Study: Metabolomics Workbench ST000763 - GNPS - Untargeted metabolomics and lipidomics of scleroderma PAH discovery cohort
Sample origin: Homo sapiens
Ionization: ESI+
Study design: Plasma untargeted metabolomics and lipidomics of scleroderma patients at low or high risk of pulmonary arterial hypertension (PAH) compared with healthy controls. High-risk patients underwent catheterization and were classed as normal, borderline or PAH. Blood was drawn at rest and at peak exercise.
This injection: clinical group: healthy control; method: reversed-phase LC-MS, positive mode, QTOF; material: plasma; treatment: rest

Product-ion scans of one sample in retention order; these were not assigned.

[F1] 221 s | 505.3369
59.063,999; 429.360,735; 488.291,696; 447.375,375
115.084,338; 133.064,318; 338.194,290; 392.281,234
134.070,182; 447.397,167; 149.025,144; 188.152,108
165.081,101

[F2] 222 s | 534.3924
534.394,999; 88.113,459; 439.131,177; 397.033,167
517.229,143; 499.217,89; 143.116,85; 517.342,65
143.152,62; 397.055,57; 144.110,51; 446.385,48
516.444,39; 144.157,27; 481.380,25; 474.315,25

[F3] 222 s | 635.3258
635.323,999; 523.202,173; 579.263,171; 467.141,70
219.173,49; 163.110,23; 279.114,20; 271.206,17
361.093,15; 305.035,14; 335.186,13; 599.413,12
417.164,12; 215.145,10; 411.080,9; 241.194,9
335.177,9; 243.172,9; 223.051,8

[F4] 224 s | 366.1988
279.092,999; 366.196,428; 88.113,426; 201.044,89
324.186,68; 349.300,43; 282.176,42; 223.103,34
278.206,34

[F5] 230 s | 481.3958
481.397,999; 88.113,506; 327.288,464; 89.117,293
413.265,191; 90.119,65; 330.275,51; 329.273,51
445.405,39; 463.425,27; 59.062,21; 277.084,16

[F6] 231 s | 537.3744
403.306,999; 537.377,955; 385.297,922; 129.054,148
519.369,139; 147.066,95; 239.238,72; 282.054,48
281.052,45; 520.434,41; 88.112,41; 257.241,40
135.079,39; 520.208,33; 504.101,32

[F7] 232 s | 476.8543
435.168,999; 417.158,992; 229.003,548; 183.041,169
379.103,138; 361.097,133; 165.030,114; 117.011,84
387.150,68; 147.019,68; 331.088,36

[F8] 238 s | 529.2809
529.288,999; 473.222,265; 223.051,106; 417.156,81
413.257,63; 279.114,58; 297.125,50; 139.121,44
473.257,32; 417.213,28; 170.975,25; 195.113,23
417.242,20; 469.273,19; 139.092,16; 271.216,16
335.175,15; 175.159,15; 88.112,15; 267.122,13
241.057,13; 473.289,12; 469.009,12; 469.298,12
446.284,12; 271.198,11; 159.083,11; 527.700,10

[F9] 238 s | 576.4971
576.494,999; 559.471,833; 279.231,682; 541.461,120
447.346,42; 523.453,30; 209.155,27; 261.221,25

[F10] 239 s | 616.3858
616.394,999; 557.161,767; 88.113,303; 498.141,87
498.161,59; 599.520,58; 413.262,55; 599.448,50
598.461,42; 414.266,36; 226.123,36; 226.137,36

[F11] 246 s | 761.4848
761.483,999; 219.174,853; 744.456,108; 179.106,42
688.395,35

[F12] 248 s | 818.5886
818.585,999; 800.580,202; 184.072,118; 413.269,13
414.268,9; 185.081,7; 759.445,7; 427.293,7
694.785,7; 801.508,6

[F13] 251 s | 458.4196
458.419,999; 88.113,915; 398.295,710; 285.171,87
441.322,78; 155.032,73; 286.172,72; 357.264,69
397.294,63; 173.040,53; 441.367,45; 405.372,44
315.175,43; 423.388,31; 416.306,28

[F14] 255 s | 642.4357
642.434,999; 625.408,934; 491.335,667; 357.263,444
119.086,153; 211.205,141; 473.326,128; 414.272,42
473.350,41; 369.347,38; 252.125,32; 339.258,31
413.259,31; 71.086,30; 129.054,28

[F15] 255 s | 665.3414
665.346,999; 237.165,169; 119.086,134; 411.184,117
133.065,112; 441.189,95; 307.117,69; 279.122,65
545.250,61; 429.196,58; 648.454,46; 531.274,40
235.148,38; 429.180,33; 369.223,21; 603.437,20
88.116,18; 605.214,17; 195.125,16; 413.196,14
413.276,14; 395.190,13; 605.456,13; 275.124,11
259.099,11; 131.084,11; 605.427,10; 602.451,10

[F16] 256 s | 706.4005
706.397,999; 88.113,227; 689.364,31; 184.071,29
621.398,20; 648.497,18; 675.123,14; 674.423,14
689.487,10; 643.375,10; 643.457,10; 185.077,9
102.127,9; 316.197,7; 689.461,7

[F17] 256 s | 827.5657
767.458,999; 437.193,411; 437.347,402; 184.075,224
436.337,192; 413.263,191; 809.578,140; 437.454,135
669.501,127; 304.018,123; 809.635,103; 796.701,98
664.351,97; 708.391,77; 664.368,67; 610.424,64
478.394,63; 809.538,62; 392.285,60; 391.290,60
349.270,54; 100.113,50; 797.631,49; 705.129,46
419.319,44; 437.293,39; 810.577,37; 796.924,37

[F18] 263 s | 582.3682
582.374,999; 413.321,277; 88.114,257; 431.333,216
385.376,169; 384.373,125; 413.272,89; 547.482,86
403.358,84; 565.398,73; 384.360,71; 565.332,50
565.410,47; 565.481,44; 383.352,41; 383.373,24
303.221,23; 439.207,22; 565.371,22; 431.313,19
327.287,19; 565.285,19; 180.088,18; 128.955,16
203.179,15; 150.135,13; 565.448,12; 526.189,12

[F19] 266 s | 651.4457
184.074,999; 416.255,732; 198.087,597; 219.174,457
634.423,205; 185.076,181; 261.111,107; 130.025,62

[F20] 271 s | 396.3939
59.063,999; 396.395,945; 379.313,160; 338.340,116
354.200,99; 379.361,94; 309.235,92; 88.113,61
102.127,49; 351.349,47; 305.284,44; 155.103,39
379.253,37; 295.180,32; 154.037,31

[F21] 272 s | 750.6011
413.265,999; 184.075,178

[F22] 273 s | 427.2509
427.250,999; 179.000,187; 247.062,102; 164.985,81
261.078,39; 88.114,30; 180.981,19; 329.153,18
343.168,17; 392.393,17; 410.410,11; 263.060,10
194.999,9; 410.382,7

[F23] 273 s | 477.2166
417.159,999; 335.178,650; 361.097,473; 279.115,361
271.206,230; 305.034,197; 223.052,194; 215.143,138
477.216,92; 243.175,53; 213.164,45; 159.081,32
193.041,30

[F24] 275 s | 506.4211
506.420,999; 88.113,764; 433.157,216; 377.092,165
489.220,126; 321.029,67; 489.201,66; 116.145,63
336.178,45

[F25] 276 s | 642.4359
625.323,999; 625.409,532; 642.437,372; 505.351,146
569.259,113; 119.087,91; 512.196,83; 513.194,82
487.341,80; 385.296,78; 239.237,37; 624.322,36
568.251,36

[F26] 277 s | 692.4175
692.420,999; 369.359,317; 370.356,179; 184.074,115
505.391,97; 88.116,54; 371.351,28; 72.082,24
69.048,12

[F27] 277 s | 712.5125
712.520,999; 694.361,954; 88.114,564; 621.308,337
89.116,269; 643.276,232; 643.301,213; 644.309,132
184.079,128; 621.332,118; 614.449,104; 509.205,95
453.117,90; 92.076,61; 623.308,53; 621.285,52

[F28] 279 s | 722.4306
722.424,999; 621.309,827; 102.129,545; 509.185,61
565.245,52

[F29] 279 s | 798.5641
798.561,999; 780.552,741; 184.073,238

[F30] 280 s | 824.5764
824.572,999; 806.563,670; 184.073,147; 704.301,83
764.337,27; 547.473,26

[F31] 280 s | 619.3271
619.325,999; 431.152,667

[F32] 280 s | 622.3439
510.189,999; 566.251,803; 509.186,465; 454.127,343
336.182,226; 453.123,215; 223.052,200; 279.116,195
565.248,167; 280.119,162; 272.210,157; 335.179,139
224.056,122; 271.206,102; 434.160,72; 398.065,68
215.144,66; 397.061,62; 433.154,54; 216.147,54
297.126,33; 241.063,33; 620.331,32

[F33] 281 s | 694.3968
694.400,999; 579.535,147; 74.099,112; 621.311,65
184.075,34; 509.191,12; 565.253,10; 692.201,7
185.075,7

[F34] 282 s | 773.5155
219.176,999; 184.071,291; 622.311,248; 191.144,222
153.102,145; 756.487,81; 153.139,79; 756.504,67
124.999,45; 756.533,37; 639.347,34; 185.072,31

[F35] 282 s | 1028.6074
621.309,999; 638.336,381; 1028.610,140; 565.246,78
509.181,50

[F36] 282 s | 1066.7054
1066.701,999; 1049.679,320; 429.373,287; 165.091,172
446.399,23; 621.316,12

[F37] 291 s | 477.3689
477.370,999; 59.063,384; 417.160,317; 335.179,124
361.100,103; 271.208,89; 279.116,82; 223.055,50
305.030,50; 445.379,48; 113.097,28; 460.276,27
460.296,24; 250.172,23; 225.168,21; 459.356,18
335.166,17; 394.215,17; 213.163,17; 215.142,14
197.130,12

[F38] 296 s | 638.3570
621.309,999; 509.185,218; 565.246,185; 453.122,58
335.177,44; 279.114,30

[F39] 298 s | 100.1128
55.057,999; 100.114,900; 83.088,777; 58.069,61

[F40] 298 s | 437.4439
437.444,999; 392.290,979; 88.113,930; 149.025,569
420.318,545; 350.340,368; 150.023,173; 167.036,158
280.158,142; 71.086,85; 89.125,75; 261.145,69
419.308,65; 168.038,62; 113.131,57; 279.162,53
276.168,53; 84.079,49; 184.068,43

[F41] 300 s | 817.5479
817.547,999; 688.393,321; 219.174,229; 744.453,163
800.516,154; 632.331,107; 179.106,99; 470.227,93
526.291,77; 582.354,61; 163.111,44; 576.266,41
364.184,38; 713.488,24; 697.517,19; 757.533,18
308.123,17; 184.073,11

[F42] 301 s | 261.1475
98.976,999; 159.034,384; 140.003,325; 160.031,281
201.060,179; 140.999,177; 159.996,159; 54.986,136
220.053,136; 160.040,130; 158.990,115; 99.979,114
88.113,86; 177.077,61; 159.002,58; 244.117,36
201.075,32; 177.116,30

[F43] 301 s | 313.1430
149.024,999; 91.055,785; 205.085,371; 239.076,30

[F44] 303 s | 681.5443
681.551,999; 622.477,275; 498.483,130; 621.312,86
565.246,28; 509.186,22; 468.472,18; 492.481,12
453.122,11

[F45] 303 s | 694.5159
694.517,999; 579.536,185; 474.468,85; 664.979,76
492.479,67; 654.418,46; 448.776,25; 665.485,23
475.473,13; 610.378,11; 280.267,10; 692.301,9
346.010,8; 493.478,8; 624.408,8; 252.232,7
236.241,7; 677.496,7; 669.478,7; 184.074,7
88.115,6

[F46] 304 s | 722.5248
722.535,999; 184.075,188; 102.128,59; 468.356,24
581.491,16; 688.485,14; 697.532,12; 185.075,9
678.558,8; 675.553,8; 124.999,7; 364.261,6

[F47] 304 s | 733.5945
675.544,999; 184.073,268; 733.596,188

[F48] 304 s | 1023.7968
697.525,999; 675.537,874; 1023.798,340; 638.455,139
1005.651,130; 184.072,117; 519.497,101; 698.526,77
518.493,47; 676.536,35; 514.467,33

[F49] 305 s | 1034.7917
697.524,999; 1034.792,653; 638.451,160; 698.531,110
514.454,43

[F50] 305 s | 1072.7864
697.526,999; 1072.776,894; 698.534,160; 638.431,95
682.384,85; 698.513,72; 1051.972,59; 699.528,58
682.549,47; 773.534,40; 700.524,38; 452.433,31

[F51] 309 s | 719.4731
219.175,999; 702.446,982; 184.074,931; 719.473,862
496.284,121; 203.145,37; 646.373,34; 646.394,33
